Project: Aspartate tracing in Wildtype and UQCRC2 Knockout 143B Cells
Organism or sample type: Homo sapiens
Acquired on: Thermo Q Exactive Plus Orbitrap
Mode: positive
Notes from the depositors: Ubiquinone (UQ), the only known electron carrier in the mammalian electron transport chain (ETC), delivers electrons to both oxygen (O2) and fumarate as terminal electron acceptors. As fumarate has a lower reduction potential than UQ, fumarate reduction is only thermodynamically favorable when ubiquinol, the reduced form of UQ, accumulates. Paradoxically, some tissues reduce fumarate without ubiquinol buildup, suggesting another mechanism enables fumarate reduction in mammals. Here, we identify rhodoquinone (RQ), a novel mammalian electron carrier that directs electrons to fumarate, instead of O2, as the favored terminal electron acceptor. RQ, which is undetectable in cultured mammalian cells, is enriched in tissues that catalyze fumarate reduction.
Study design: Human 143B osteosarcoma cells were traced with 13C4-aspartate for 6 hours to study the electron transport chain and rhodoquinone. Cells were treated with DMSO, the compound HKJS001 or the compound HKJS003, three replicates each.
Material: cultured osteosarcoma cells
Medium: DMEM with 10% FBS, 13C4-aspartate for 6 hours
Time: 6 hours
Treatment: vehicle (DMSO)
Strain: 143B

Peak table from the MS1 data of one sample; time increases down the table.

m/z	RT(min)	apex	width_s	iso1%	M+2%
269.247	11.97	3.3e4	18	-	-
176.093	11.97	3.1e4	15	-	-
220.169	11.97	2.9e4	25	-	-
171.157	11.99	6.3e4	108	-	-
282.279	11.99	4.0e4	52	-	-
181.059	11.99	2.9e4	9	-	-
165.102	11.99	2.8e4	15	-	-
123.060	11.99	2.8e4	16	-	-
198.149	12.02	4.9e4	109	-	-
157.079	12.04	2.4e5	12	-	-
198.128	12.04	4.5e4	176	-	-
227.164	12.04	3.0e4	15	-	-
210.112	12.04	2.9e4	9	-	-
523.997	12.07	5.6e4	23	-	-
400.243	12.07	4.3e4	179	-	-
114.066	12.07	4.3e4	98	-	-
148.076	12.07	4.0e4	93	-	-
166.046	12.07	3.3e4	18	-	-
185.082	12.07	3.3e4	41	-	-
110.097	12.07	3.1e4	13	-	-
214.159	12.09	3.7e4	10	-	-
162.091	12.09	3.1e4	28	-	-
155.118	12.09	2.7e4	13	-	-
99.092	12.12	2.6e4	16	-	-
243.185	12.14	1.2e5	13	-	-
260.997	12.14	4.2e4	52	-	-
140.004	12.14	3.1e4	16	-	-
405.009	12.16	3.5e4	7	-	-
166.107	12.16	2.9e4	10	-	-
164.115	12.16	2.3e4	7	-	-
201.972	12.19	8.2e4	73	-	-
118.123	12.19	4.1e4	17	-	-
91.095	12.19	3.8e4	41	-	-
304.175	12.19	3.8e4	86	-	-
241.216	12.19	3.5e4	41	-	-
152.118	12.19	2.4e4	19	-	-
371.339	12.21	3.2e4	105	-	-
211.133	12.21	2.2e4	7	-	-
236.957	12.24	5.9e4	150	-	-
139.086	12.24	3.9e4	61	-	-
222.965	12.26	4.7e4	35	-	-
274.216	12.26	3.9e4	60	-	-
429.278	12.26	3.1e4	32	-	-
138.103	12.26	2.9e4	15	-	-
241.952	12.26	2.8e4	9	-	-
143.118	12.26	2.8e4	9	-	-
124.041	12.29	1.7e5	48	-	-
352.305	12.29	3.4e4	38	-	-
157.086	12.31	4.0e4	13	-	-
166.046	12.31	3.3e4	10	-	-
282.154	12.31	3.0e4	7	-	-
202.122	12.31	2.8e4	23	-	-
126.066	12.31	2.7e4	12	-	-
171.101	12.33	5.4e4	52	-	-
97.040	12.33	3.9e4	54	-	-
115.131	12.33	3.6e4	48	-	-
252.144	12.33	3.2e4	10	-	-
332.185	12.33	2.9e4	12	-	-
280.983	12.36	4.9e4	57	-	-
164.070	12.36	2.8e4	15	-	-
134.100	12.36	2.6e4	12	-	-
227.127	12.38	3.4e4	10	-	-
124.041	12.41	1.5e5	13	-	-
166.107	12.41	3.4e4	16	-	-
227.154	12.41	3.4e4	22	-	-
255.195	12.41	3.3e4	17	-	-
90.080	12.41	3.1e4	35	-	-
103.087	12.41	2.7e4	19	-	-
122.081	12.43	4.6e4	54	-	-
181.059	12.43	3.1e4	20	-	-
251.185	12.46	4.0e4	29	-	-
159.157	12.46	3.6e4	38	-	-
197.117	12.46	3.5e4	28	-	-
155.118	12.46	3.2e4	16	-	-
182.154	12.46	2.6e4	31	-	-
215.154	12.48	2.4e5	7	-	-
111.081	12.48	4.7e4	58	-	-
173.156	12.48	3.8e4	57	-	-
335.279	12.50	4.0e4	28	-	-
365.035	12.50	3.8e4	17	-	-
192.175	12.50	3.0e4	32	-	-
111.117	12.53	2.8e4	10	-	-
523.997	12.53	2.6e4	15	-	-
124.041	12.55	1.5e5	13	-	-
247.184	12.55	1.0e5	22	-	-
216.632	12.55	8.0e4	29	-	-
218.186	12.55	7.0e4	23	-	-
295.226	12.55	4.4e4	57	-	-
178.086	12.55	3.0e4	47	-	-
146.154	12.55	2.7e4	16	-	-
267.059	12.58	1.0e5	23	-	-
192.102	12.58	4.2e4	50	-	-
315.187	12.58	3.4e4	10	-	-
140.070	12.58	3.4e4	42	-	-
137.025	12.58	3.2e4	16	-	-
235.117	12.58	2.9e4	10	-	-
191.102	12.60	1.5e5	20	-	-
250.051	12.60	1.5e5	39	-	-
191.077	12.60	7.9e4	17	-	-
99.092	12.60	4.8e4	33	-	-
289.041	12.60	4.8e4	20	-	-
201.123	12.60	3.9e4	38	-	-
185.082	12.60	3.9e4	22	-	-
399.144	12.60	3.4e4	9	-	-
105.954	12.60	3.2e4	10	-	-
420.331	12.60	3.0e4	19	-	-
162.091	12.60	2.9e4	13	-	-
129.102	12.63	2.5e5	32	-	-
271.143	12.63	2.5e5	25	-	-
358.200	12.63	2.4e5	17	-	-
210.108	12.63	1.7e5	22	-	-
169.094	12.63	1.4e5	22	-	-
212.105	12.63	1.2e5	146	-	-
214.180	12.63	4.1e4	99	-	-
122.097	12.63	4.1e4	7	-	-
212.081	12.63	4.0e4	39	-	-
212.110	12.63	3.4e4	17	-	-
274.216	12.63	3.2e4	9	-	-
209.074	12.65	7.4e4	19	-	-
151.112	12.65	4.7e4	172	-	-
209.154	12.65	4.7e4	194	-	-
686.200	12.65	3.8e4	22	-	-
176.093	12.65	3.5e4	32	-	-
355.154	12.65	3.4e4	17	-	-
140.986	12.65	3.0e4	12	-	-
133.097	12.65	3.0e4	17	-	-
127.112	12.67	3.7e4	45	-	-
283.263	12.67	3.5e4	42	-	-
270.148	12.67	3.5e4	20	-	-
171.102	12.70	4.8e4	22	-	-
216.123	12.70	4.1e4	210	-	-
325.143	12.70	4.1e4	84	-	-
141.983	12.70	3.7e4	55	-	-
166.046	12.70	3.3e4	15	-	-
101.071	12.72	4.4e4	73	-	-
185.117	12.72	4.1e4	16	-	-
163.123	12.72	4.0e4	87	-	-
82.066	12.72	3.9e4	36	-	-
174.149	12.72	3.4e4	15	-	-
165.102	12.72	3.2e4	13	-	-
282.154	12.72	2.9e4	13	-	-
187.108	12.72	2.7e4	10	-	-
90.018	12.75	4.3e4	152	-	-
171.156	12.77	6.3e4	16	-	-
308.279	12.77	4.5e4	76	-	-
198.128	12.77	3.6e4	57	-	-
227.200	12.77	3.6e4	22	-	-
418.379	12.77	3.3e4	16	-	-
326.090	12.80	7.1e4	15	-	-
360.032	12.82	1.9e5	15	-	-
276.071	12.82	1.4e5	13	-	-
137.064	12.82	9.6e4	13	-	-
555.147	12.82	7.0e4	12	-	-
665.126	12.82	4.5e4	10	-	-
141.102	12.82	4.3e4	45	-	-
160.097	12.82	3.9e4	76	-	-
206.190	12.82	3.3e4	35	-	-
194.045	12.84	1.1e5	16	-	-
385.072	12.84	9.8e4	15	-	-
212.055	12.84	9.7e4	12	-	-
258.060	12.84	8.2e4	16	-	-
177.127	12.84	4.1e4	89	-	-
164.115	12.84	3.6e4	20	-	-
173.156	12.84	3.1e4	10	-	-
185.128	12.84	2.8e4	26	-	-
124.041	12.87	1.6e5	17	-	-
286.055	12.87	1.3e5	15	-	-
258.110	12.87	8.8e4	12	-	-
442.023	12.87	5.1e4	13	-	-
211.133	12.87	3.6e4	13	-	-
179.106	12.87	3.4e4	17	-	-
99.056	12.87	3.3e4	23	-	-
204.007	12.87	3.2e4	20	-	-
137.065	12.89	1.7e5	7	-	-
255.231	12.89	4.3e4	20	-	-
188.107	12.89	3.8e4	17	-	-
281.247	12.89	3.6e4	15	-	-
420.331	12.89	3.0e4	13	-	-
134.118	12.89	2.8e4	10	-	-
366.040	12.92	6.6e4	16	-	-
316.284	12.92	4.3e4	10	-	-
260.997	12.92	3.6e4	15	-	-
429.278	12.94	4.8e4	13	-	-
122.081	12.94	4.8e4	48	-	-
74.099	12.99	7.9e4	19	-	-
241.216	12.99	4.3e4	13	-	-
159.157	12.99	3.6e4	10	-	-
92.058	13.01	3.7e4	15	-	-
295.226	13.04	3.6e4	33	-	-
137.065	13.06	2.7e5	16	-	-
137.059	13.06	8.6e4	25	-	-
134.099	13.06	3.3e4	9	-	-
215.154	13.09	2.7e5	9	-	-
185.111	13.09	1.9e5	6	-	-
137.053	13.09	6.6e4	33	-	-
243.185	13.09	6.5e4	9	-	-
274.216	13.09	4.9e4	16	-	-
119.060	13.09	4.3e4	52	-	-
209.153	13.09	4.2e4	28	-	-
251.185	13.09	4.0e4	35	-	-
